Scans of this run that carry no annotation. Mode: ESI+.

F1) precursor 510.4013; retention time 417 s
data = [(255.2331,1000),(256.2369,195),(493.3734,142),(510.4006,93)]

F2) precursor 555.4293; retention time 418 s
data = [(255.2331,1000),(256.2361,168),(537.4001,177),(538.4034,57),(555.4299,72)]

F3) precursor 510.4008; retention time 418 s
data = [(255.2333,1000),(256.2372,149),(493.3729,144),(494.3788,41),(510.4000,93)]

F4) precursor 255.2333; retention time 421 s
data = [(81.0716,16),(83.0864,12),(88.0770,12),(95.0519,15),(138.9951,11),(149.9874,15),(190.7950,18),(234.0129,12),(239.1520,9),(252.1367,15),(255.2334,1000)]

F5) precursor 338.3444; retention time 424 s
data = [(89.0577,186),(100.0750,256),(136.1231,256),(170.1535,248),(193.1253,302),(198.1832,186),(227.1767,132),(255.2542,140),(271.2014,132),(336.2887,217),(336.3270,163),(338.3434,1000)]

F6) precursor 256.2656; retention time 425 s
data = [(88.0769,13),(89.0610,12),(97.0638,13),(109.1031,8),(111.0764,17),(116.1086,23),(184.9588,7),(191.1840,10),(214.2530,27),(219.2162,8),(231.9257,13),(256.2639,1000)]

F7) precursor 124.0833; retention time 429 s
data = [(123.1163,74),(124.0387,131),(124.0877,1000),(124.1259,63)]

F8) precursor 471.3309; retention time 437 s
data = [(131.0732,68),(146.1006,100),(149.1417,66),(212.2089,90),(255.0644,63),(283.7892,51),(299.8132,54),(307.2400,73),(356.2927,114),(407.1308,73),(413.3297,80),(424.2194,90),(435.3538,51),(444.8152,63),(451.2787,54),(453.2053,63),(469.3141,173),(471.3256,1000)]

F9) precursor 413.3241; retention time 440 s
data = [(137.1334,26),(158.0837,25),(166.1650,28),(167.0874,24),(167.1435,27),(235.2544,24),(240.1206,40),(251.2076,26),(259.2500,29),(269.1819,30),(295.2576,27),(307.2426,47),(307.2697,56),(355.2812,53),(401.4033,32),(411.1911,36),(411.3066,27),(413.3251,1000)]

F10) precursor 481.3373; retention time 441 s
data = [(85.0998,41),(89.0600,120),(97.1017,43),(131.0707,45),(133.0874,167),(155.1031,52),(177.1139,121),(283.2642,1000),(284.2675,284),(285.2671,60),(479.3354,162)]

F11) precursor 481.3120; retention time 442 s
data = [(89.0607,156),(124.0816,44),(133.0873,225),(177.1137,147),(239.2354,65),(283.2640,960),(284.2688,201),(479.3320,98),(481.3067,1000)]

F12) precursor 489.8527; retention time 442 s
data = [(87.0430,43),(89.0609,73),(133.0863,72),(177.1112,56),(239.2393,113),(283.2657,1000),(284.2670,125),(488.2980,108)]

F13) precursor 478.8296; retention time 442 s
data = [(89.0615,146),(133.0865,107),(177.1139,100),(283.2646,1000),(284.2697,151),(478.8236,41)]

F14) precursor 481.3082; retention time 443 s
data = [(89.0607,79),(133.0869,110),(177.1131,73),(239.2350,25),(283.2646,545),(284.2673,104),(479.3294,25),(481.3079,1000)]

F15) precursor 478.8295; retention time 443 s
data = [(89.0611,130),(133.0871,103),(155.1018,40),(177.1138,85),(239.2419,43),(283.2650,1000),(284.2665,110)]

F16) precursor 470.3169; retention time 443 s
data = [(87.0461,46),(89.0604,98),(97.1046,41),(144.0798,43),(210.1186,62),(239.2370,95),(283.2638,1000),(284.2665,206)]

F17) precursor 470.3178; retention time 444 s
data = [(83.0854,59),(89.0606,65),(109.1051,57),(146.0661,41),(188.1057,61),(239.2394,96),(240.2387,54),(283.2639,1000),(284.2667,172),(470.3194,67)]

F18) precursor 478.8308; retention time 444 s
data = [(85.1034,40),(89.0602,56),(133.0891,96),(166.0904,53),(177.1117,77),(239.2474,62),(283.2646,1000),(284.2656,158),(470.3029,49)]

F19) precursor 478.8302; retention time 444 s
data = [(82.0724,46),(89.0608,107),(124.0866,46),(133.0887,168),(145.1030,43),(171.1390,158),(177.1111,62),(188.1036,150),(239.2317,56),(283.2644,1000),(284.2693,208),(470.3157,72),(471.8238,43)]

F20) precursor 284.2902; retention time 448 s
data = [(101.0633,676),(139.1140,765),(191.1798,1000),(258.9229,941),(265.2497,470),(272.1380,941)]

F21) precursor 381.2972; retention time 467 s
data = [(83.0123,92),(87.0421,70),(89.0610,70),(127.1150,92),(133.0968,98),(151.1442,92),(195.0425,101),(247.2384,82),(254.2555,70),(270.0871,111),(308.1960,114),(336.2827,70),(338.3204,146),(338.3477,187),(341.3238,76),(363.2999,98),(379.2929,158),(381.2960,1000)]

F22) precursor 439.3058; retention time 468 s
data = [(221.9418,53),(382.2322,41),(437.1976,47),(437.2440,41),(437.3253,1000)]

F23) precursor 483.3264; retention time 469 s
data = [(200.1835,43),(388.1200,45),(480.5607,68),(481.2653,44),(481.3495,1000)]

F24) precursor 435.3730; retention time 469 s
data = [(98.9841,1000),(113.1376,43),(116.9860,65),(133.0997,53),(197.9816,49),(208.1450,43),(231.2162,77),(255.2428,85),(256.2372,53),(267.1830,59),(279.2156,65),(347.2519,55),(414.3517,51),(415.3513,43),(433.2977,67)]

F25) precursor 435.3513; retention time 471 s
data = [(89.0586,45),(95.0882,66),(98.9849,1000),(99.1182,50),(116.9969,100),(169.1934,42),(171.0205,48),(171.1734,47),(197.0114,42),(229.0101,59),(267.1759,69),(415.0592,50),(428.9840,43),(433.2968,64)]

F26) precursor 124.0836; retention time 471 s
data = [(115.9399,1000),(116.9771,1000)]

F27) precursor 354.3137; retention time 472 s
data = [(77.0059,152),(93.0399,114),(97.1037,68),(99.0609,97),(107.0553,70),(111.0644,68),(115.0518,68),(117.0713,114),(131.0909,125),(133.0871,70),(147.0856,110),(313.2942,266),(314.2784,92),(320.3139,70),(329.2935,81),(331.3042,1000),(332.3080,343),(349.3131,108)]

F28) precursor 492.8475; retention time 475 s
data = [(89.0603,200),(133.0854,134),(171.1402,132),(177.1158,52),(267.2717,58),(297.2813,74),(311.2962,1000),(312.2993,206)]

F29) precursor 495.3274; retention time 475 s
data = [(89.0606,250),(133.0855,246),(155.1006,40),(177.1129,154),(221.1401,40),(267.2679,41),(311.2954,917),(312.2981,226),(313.3020,51),(495.3229,1000)]

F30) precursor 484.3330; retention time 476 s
data = [(89.0596,50),(99.1167,41),(133.0835,56),(188.1036,47),(199.1698,45),(210.1169,71),(267.2735,56),(311.2961,1000),(312.3044,186),(481.2456,71)]

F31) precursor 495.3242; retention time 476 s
data = [(89.0603,82),(133.0870,164),(177.1125,77),(267.2676,31),(311.2958,689),(312.2994,141),(495.3244,1000)]

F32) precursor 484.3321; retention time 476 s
data = [(83.0881,60),(89.0611,84),(95.0856,43),(109.1022,51),(133.0880,44),(267.2692,86),(311.2954,1000),(312.2982,155),(313.2958,49),(421.2423,49)]

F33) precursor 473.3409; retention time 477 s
data = [(89.0605,222),(133.0874,188),(177.1151,100),(221.1426,53),(267.2729,63),(311.2952,1000),(312.2979,178)]

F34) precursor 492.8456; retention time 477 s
data = [(89.0612,153),(133.0880,190),(155.1011,44),(177.1135,143),(267.2722,44),(311.2949,1000),(312.2962,168),(484.3341,44)]

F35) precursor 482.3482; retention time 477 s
data = [(89.0585,68),(133.0871,172),(311.2960,1000),(312.2948,185),(463.4025,60)]

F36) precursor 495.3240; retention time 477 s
data = [(89.0609,110),(133.0860,152),(177.1148,126),(265.1659,23),(311.2955,574),(312.2982,123),(495.3236,1000)]

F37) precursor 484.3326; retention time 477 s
data = [(89.0604,141),(97.1015,43),(111.1168,43),(133.0855,164),(135.1187,65),(166.0883,57),(177.1120,88),(188.1021,71),(249.2621,58),(267.2687,65),(311.2975,1000),(312.2979,294),(439.3647,40),(481.3458,51)]

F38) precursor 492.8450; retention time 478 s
data = [(87.0467,41),(89.0607,176),(133.0867,149),(177.1138,102),(210.1188,40),(267.2738,50),(297.2790,45),(311.2953,1000),(312.3001,239),(484.8327,72)]

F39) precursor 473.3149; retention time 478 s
data = [(89.0613,143),(133.0870,352),(134.0905,51),(155.1011,40),(177.1129,111),(221.1384,45),(311.2945,1000),(312.2988,226),(471.3349,84),(473.3099,766)]

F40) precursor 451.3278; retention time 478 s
data = [(81.0720,75),(89.0596,130),(110.0037,52),(133.0875,215),(155.0974,44),(177.1093,122),(184.1895,48),(221.1440,66),(227.1945,50),(267.1655,48),(267.2658,99),(311.2950,1000),(312.3040,189),(313.3004,44),(323.1938,43),(377.1303,46),(448.7873,57)]

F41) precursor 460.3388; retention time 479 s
data = [(81.0684,47),(89.0629,98),(133.0683,51),(133.0876,51),(138.1330,49),(177.1147,95),(215.1292,61),(227.2107,61),(243.1633,86),(267.2705,68),(311.2974,1000),(312.3006,189),(313.2987,54),(329.1830,66),(334.1935,51),(341.2763,56),(402.2210,69),(415.2488,56)]

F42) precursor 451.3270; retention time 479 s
data = [(89.0602,155),(95.0870,44),(98.9864,58),(124.0814,49),(133.0870,222),(134.0889,46),(177.1153,190),(267.2652,78),(311.2960,1000),(312.3015,233)]

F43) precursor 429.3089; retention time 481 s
data = [(81.0692,44),(89.0599,120),(133.0887,112),(177.1144,160),(221.1087,49),(221.1388,55),(311.2970,1000),(312.2879,48),(313.2899,44)]

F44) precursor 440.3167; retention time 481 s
data = [(89.0590,250),(111.1177,181),(134.0935,233),(151.1462,216),(193.2023,310),(200.0113,172),(201.0864,233),(237.1441,233),(267.2702,147),(311.2908,1000),(312.2983,483),(323.2885,259),(438.3313,500),(438.3929,224),(438.5125,595)]

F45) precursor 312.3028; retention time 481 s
data = [(83.0855,703),(107.0860,811),(137.1311,865),(143.0898,730),(168.1451,1000),(236.8898,676),(293.1839,432),(309.2302,459),(310.1830,568)]

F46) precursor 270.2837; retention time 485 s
data = [(101.0655,61),(129.0696,63),(209.1873,86),(267.9333,53),(270.2798,1000)]

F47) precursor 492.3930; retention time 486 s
data = [(133.0777,48),(133.1019,48),(135.1229,53),(209.1071,46),(283.2581,86),(311.2938,1000),(312.3036,171),(478.4085,41)]

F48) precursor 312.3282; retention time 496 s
data = [(79.0249,892),(97.1026,432),(117.0715,865),(131.0945,946),(149.1062,622),(177.1672,838),(220.2209,757),(239.2269,865),(240.1510,622),(249.1969,892),(293.2799,1000)]

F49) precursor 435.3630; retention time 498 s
data = [(98.9852,1000),(113.1338,58),(116.9960,118),(433.3039,130)]

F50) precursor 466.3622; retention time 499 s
data = [(80.0558,323),(89.0621,1000),(98.9845,302),(110.1127,344),(113.1307,260),(117.0914,594),(141.1726,323),(199.1294,510),(221.1407,323),(224.0667,417),(242.2482,354),(264.1883,271),(267.1444,292),(324.1333,323),(336.2622,323),(463.3196,438),(464.2451,271),(464.3867,385)]

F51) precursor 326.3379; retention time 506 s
data = [(110.1031,79),(133.0681,56),(135.1157,72),(282.3249,117),(284.2976,1000),(285.2994,182),(298.8768,107),(308.8954,82),(310.3141,51),(324.3271,42)]

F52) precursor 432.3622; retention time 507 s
data = [(98.9850,1000),(99.1189,57),(109.1068,76),(110.0006,98),(110.1072,55),(152.0829,94),(159.1133,51),(163.1217,67),(164.0827,137),(191.1088,80),(194.9961,88),(198.9923,108),(228.9806,61),(231.0279,70),(267.1746,114),(352.2049,57),(414.3447,63),(418.3174,53)]

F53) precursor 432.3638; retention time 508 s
data = [(98.9846,1000),(109.1042,103),(111.1213,86),(116.9968,183),(127.1120,83),(178.9989,131),(189.0943,144),(191.1076,322),(194.1148,86),(197.0123,197),(214.9811,153),(215.0329,119),(267.0928,117),(388.3683,103),(389.2990,86),(429.3069,106),(429.3918,106),(432.3599,442)]

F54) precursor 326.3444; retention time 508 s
data = [(92.9046,89),(98.9820,52),(145.0440,57),(149.1332,79),(155.9774,62),(219.0278,59),(282.2976,81),(284.2368,96),(284.2986,1000),(285.3026,69),(286.2970,47),(294.1950,84),(300.0489,47),(307.2255,54),(324.3456,72),(326.3417,612)]

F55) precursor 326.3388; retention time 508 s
data = [(85.0880,52),(137.0959,59),(149.1267,114),(186.2207,45),(266.2874,83),(282.3232,65),(284.2958,1000),(285.2958,220),(286.2974,61),(324.3295,63)]

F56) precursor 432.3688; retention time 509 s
data = [(98.9324,74),(98.9847,1000),(109.0983,50),(116.0728,59),(136.0887,51),(156.1521,48),(159.1198,53),(180.9995,72),(191.1121,141),(194.9984,48),(196.0683,51),(203.0991,51),(213.0096,85),(228.9992,77),(230.0005,74),(267.0839,88),(430.2816,56),(432.3625,108)]

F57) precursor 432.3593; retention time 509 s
data = [(98.9858,1000),(117.0021,66),(144.1076,73),(165.0904,68),(189.0898,83),(191.1166,127),(195.9907,66),(197.0108,168),(198.9956,66),(199.0131,61),(210.9925,127),(215.0101,63),(229.0020,66),(237.2350,81),(281.1036,127),(325.3162,98),(429.2869,112),(430.2811,90)]

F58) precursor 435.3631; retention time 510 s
data = [(98.9846,1000),(113.1371,49),(116.9951,141),(267.1729,86),(433.2965,165)]

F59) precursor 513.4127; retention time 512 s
data = [(117.0940,20),(233.1757,22),(283.2686,23),(511.3639,434),(511.5178,20),(513.4160,1000)]

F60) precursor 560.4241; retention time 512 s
data = [(115.1131,48),(117.0924,123),(175.1348,70),(233.1718,62),(557.3777,85),(557.4404,1000),(558.4423,379)]

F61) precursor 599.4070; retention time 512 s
data = [(77.0613,41),(87.0426,127),(112.1214,40),(133.0864,85),(227.1971,80),(233.1737,45),(247.1726,52),(262.1703,41),(283.2650,60),(311.3003,55),(319.2238,47),(327.2039,47),(342.3499,41),(355.3016,44),(579.4963,53),(596.5121,267),(597.4269,117),(599.4131,1000)]

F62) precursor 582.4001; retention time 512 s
data = [(75.0447,67),(89.0623,92),(95.0886,75),(109.1014,92),(115.1180,63),(117.0927,106),(135.1174,79),(173.1551,134),(185.1427,63),(195.1484,63),(206.1417,77),(214.1578,131),(253.1083,73),(543.4838,73),(544.4940,79),(553.2183,67),(579.4821,175),(582.4070,1000)]

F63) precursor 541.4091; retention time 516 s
data = [(137.0992,41),(175.1368,53),(199.1357,102),(199.1720,39),(254.2516,47),(261.1846,39),(282.3170,38),(283.2570,55),(312.3190,38),(319.1441,45),(331.1316,38),(349.2578,35),(363.8057,41),(367.2862,35),(417.2500,35),(538.5807,47),(539.3965,81),(541.4115,1000)]

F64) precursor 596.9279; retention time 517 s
data = [(87.0453,804),(99.0804,203),(102.1009,152),(117.0916,291),(133.0547,132),(133.0873,301),(145.0894,196),(175.1352,331),(227.2008,1000),(261.1700,172),(291.2196,260),(310.3133,419),(311.3167,263),(538.4195,155),(594.6360,135),(595.2890,155),(595.3968,220),(595.4246,243)]

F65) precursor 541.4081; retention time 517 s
data = [(87.0502,62),(117.0947,46),(146.1140,47),(214.1367,42),(282.2809,96),(283.2678,150),(284.3113,56),(309.2713,54),(319.3713,57),(341.2015,52),(362.0300,39),(371.0930,46),(415.2529,46),(527.5507,47),(538.3857,51),(538.5475,41),(539.4003,54),(541.4121,1000)]

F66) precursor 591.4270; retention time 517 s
data = [(212.1465,59),(227.2016,1000),(228.2055,280),(255.1919,64),(255.2384,60),(282.7097,65),(291.2672,69),(310.3141,330),(311.2952,368),(312.3101,84),(315.2662,65),(352.2503,89),(575.5013,67),(588.3839,593),(588.4587,70),(588.8856,260),(589.3840,146),(591.4211,575)]

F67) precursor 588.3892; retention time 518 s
data = [(103.0392,54),(175.1328,54),(186.1188,55),(199.1622,56),(200.1354,54),(227.2026,1000),(228.2077,91),(271.2289,76),(310.3049,75),(311.2963,87),(345.2440,51),(345.3645,59),(558.0444,59),(585.4190,72),(585.4484,70),(585.9059,183),(586.4147,110),(588.3833,650)]

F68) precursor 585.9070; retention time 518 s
data = [(116.0792,53),(117.0898,58),(133.0857,65),(155.1041,52),(158.1214,53),(199.1705,92),(227.2034,1000),(228.2035,70),(229.2098,79),(279.1899,52),(345.3538,52),(371.2606,58),(420.1107,61),(558.0253,58),(582.3498,79),(582.4180,80),(583.3674,82),(584.4036,88)]

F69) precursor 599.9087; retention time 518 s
data = [(81.0338,126),(81.0688,56),(87.0453,198),(127.1141,56),(153.0363,61),(157.0478,56),(174.1647,63),(175.1350,65),(227.2018,1000),(228.2010,84),(275.1258,63),(279.2006,56),(279.2250,77),(408.3247,65),(447.3761,72),(597.2901,105),(597.8840,82),(599.9020,65)]

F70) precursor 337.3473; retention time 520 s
data = [(81.0712,125),(83.0853,164),(85.0987,91),(97.1006,219),(100.0743,101),(111.1149,108),(135.1186,146),(151.1456,77),(153.1660,115),(161.1335,98),(188.0843,91),(228.2081,129),(279.2492,80),(319.2814,70),(321.3117,188),(335.2459,70),(335.3039,125),(337.3513,1000)]

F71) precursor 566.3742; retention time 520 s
data = [(184.1777,60),(227.2011,1000),(228.2048,169),(233.1777,97),(281.2905,59),(282.2874,196),(283.2496,58),(283.2827,73),(299.3051,60),(310.3127,149),(311.2991,211),(312.2999,59),(542.3765,56),(562.6946,62),(563.8976,104),(564.3980,86),(564.4438,98),(566.3729,949)]

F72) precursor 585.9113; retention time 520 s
data = [(99.0819,129),(117.0920,138),(149.1337,116),(175.1338,85),(176.1420,120),(199.1857,82),(219.2173,80),(227.2022,1000),(228.2086,160),(323.2157,118),(388.3771,94),(413.9809,87),(428.3802,116),(582.4046,127),(583.4089,125),(583.9072,94),(584.4063,105),(585.9054,477)]

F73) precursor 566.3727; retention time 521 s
data = [(101.0650,38),(149.0714,37),(199.1690,62),(222.1407,53),(227.2004,653),(228.2098,56),(282.2847,142),(283.2666,66),(284.2666,41),(302.3098,39),(310.3164,183),(311.2993,56),(345.7462,47),(563.3845,62),(563.8995,92),(564.3945,64),(564.4410,69),(566.3729,1000)]

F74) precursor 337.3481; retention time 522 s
data = [(81.0719,97),(83.0830,55),(85.1031,105),(95.0890,53),(123.1187,64),(137.1361,74),(141.1715,79),(145.1062,72),(181.1678,46),(207.2149,39),(243.8818,53),(254.2525,72),(300.6978,88),(314.2379,57),(320.3447,53),(321.3202,136),(335.2570,53),(337.3490,1000)]

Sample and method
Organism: Homo sapiens
Acquired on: maXis
Study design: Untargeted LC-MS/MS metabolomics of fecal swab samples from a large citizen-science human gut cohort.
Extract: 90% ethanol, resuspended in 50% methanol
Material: feces
Clinical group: unhealthy (not otherwise specified)
Project: AmericanGut3K dataset
Accession: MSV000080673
